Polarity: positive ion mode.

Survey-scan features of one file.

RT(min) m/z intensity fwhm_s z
16.05 551.536 3.3e1 7 -
16.05 674.658 3.1e1 9 -
16.05 621.629 2.9e1 7 -
16.05 145.955 2.5e1 9 -
16.05 563.547 2.4e1 4 -
16.05 546.504 2.2e1 6 -
16.05 575.545 2.1e1 6 -
16.05 716.701 1.6e1 6 -
16.05 143.000 1.5e1 5 -
16.05 466.427 1.3e1 6 -
16.06 338.346 6.0e1 7 -
16.06 576.552 5.3e1 5 -
16.06 569.594 2.8e1 5 -
16.06 583.597 2.7e1 7 -
16.06 170.099 1.5e1 6 -
16.07 612.561 2.1e1 4 -
16.07 480.452 1.8e1 10 -
16.07 547.512 1.8e1 5 -
16.07 617.461 1.1e1 5 -
16.08 536.524 4.3e1 8 -
16.08 468.466 1.3e1 3 -
16.08 698.668 1.7e1 4 -
16.08 112.088 1.6e1 7 -
16.08 718.712 1.4e1 3 -
16.09 606.596 6.2e1 8 -
16.09 676.668 3.8e1 11 -
16.09 617.579 2.8e1 3 -
16.09 603.565 2.1e1 6 -
16.09 584.612 1.7e1 5 -
16.09 541.565 1.6e1 8 -
16.10 622.625 5.0e1 6 -
16.10 581.585 3.2e1 7 -
16.10 645.601 2.2e1 4 -
16.11 243.888 4.4e1 6 -
16.11 182.966 3.8e1 5 -
16.11 111.519 3.5e1 6 -
16.11 638.651 3.5e1 5 -
16.11 605.596 3.1e1 2 -
16.11 628.589 2.8e1 8 -
16.11 595.594 2.7e1 5 -
